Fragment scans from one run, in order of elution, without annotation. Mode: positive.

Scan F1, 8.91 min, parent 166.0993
83.057/2, 84.042/4, 107.058/3, 120.069/2, 124.087/100, 125.078/7, 134.137/3, 148.085/6, 149.091/2, 166.098/95

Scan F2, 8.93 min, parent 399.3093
85.027/7, 90.977/5, 137.060/4, 157.085/4, 173.963/4, 174.042/3, 184.886/10, 208.968/4, 226.083/6, 229.067/4, 231.029/3, 253.110/8, 255.060/3, 255.939/5, 256.087/4, 263.946/4, 267.127/5, 294.890/4, 294.927/3, 303.824/3, 310.949/4, 368.003/5, 378.006/5, 387.739/5, 397.291/6, 399.307/100

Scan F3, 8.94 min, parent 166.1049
81.042/2, 83.058/5, 84.044/8, 107.060/3, 123.102/3, 124.086/100, 125.069/7, 125.088/12, 148.086/11, 150.113/2

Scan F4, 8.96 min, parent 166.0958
83.060/2, 84.043/2, 107.062/7, 124.087/79, 125.069/3, 125.087/6, 148.087/5, 149.104/2, 150.818/2, 166.098/100

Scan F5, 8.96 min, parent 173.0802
87.018/6, 101.100/6, 130.060/41, 173.078/100

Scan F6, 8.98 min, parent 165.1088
83.061/5, 84.044/3, 84.102/5, 94.074/3, 107.057/6, 120.084/4, 123.064/3, 123.094/3, 124.087/100, 125.081/4, 138.100/3, 148.087/15, 149.079/3, 151.121/3

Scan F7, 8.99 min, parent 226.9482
90.976/100, 116.971/5, 117.094/8, 123.085/5, 158.964/50, 159.970/7, 175.111/5, 184.981/5

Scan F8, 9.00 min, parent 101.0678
74.940/3, 83.082/5, 98.060/3, 101.070/100

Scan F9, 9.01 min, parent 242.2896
83.084/47, 106.949/80, 107.968/45, 124.106/31, 152.959/29, 168.077/60, 173.089/31, 173.999/82, 184.895/100, 195.980/49, 202.094/38, 221.963/36, 224.147/49, 225.110/31, 238.925/55, 240.144/38

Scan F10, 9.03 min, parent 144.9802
104.046/4, 121.967/100, 123.964/7, 131.963/11, 144.980/22

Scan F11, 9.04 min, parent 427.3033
87.974/8, 90.959/5, 90.975/38, 95.088/6, 147.022/7, 159.087/8, 161.059/7, 163.000/8, 165.094/10, 169.027/6, 179.093/7, 184.891/23, 189.126/8, 190.905/6, 203.132/5, 222.888/6, 226.905/6, 226.927/8, 226.943/8, 235.090/6, 241.032/7, 242.848/6, 253.879/7, 259.284/6, 296.162/6, 309.138/6, 310.833/10, 312.830/9, 352.787/7, 381.907/8, 386.924/6, 407.959/6, 425.134/9, 425.170/10, 425.228/16, 427.304/100

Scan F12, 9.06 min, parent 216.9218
80.947/100, 88.074/18, 90.976/37, 109.078/21, 160.089/16, 161.109/17, 177.107/15, 177.145/19, 185.095/23, 192.968/19, 193.003/13, 193.766/28, 199.095/17

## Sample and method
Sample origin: Homo sapiens
MS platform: impact
Preparation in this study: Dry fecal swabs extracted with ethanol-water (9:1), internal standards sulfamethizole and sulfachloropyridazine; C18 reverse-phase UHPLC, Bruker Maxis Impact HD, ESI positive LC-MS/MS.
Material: feces
Method: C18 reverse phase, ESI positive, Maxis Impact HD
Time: day 2
Extract: ethanol-water (9:1)
Clinical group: healthy
Study: Malawi Legume Study
Keywords: Stool, metabolomics
Accession: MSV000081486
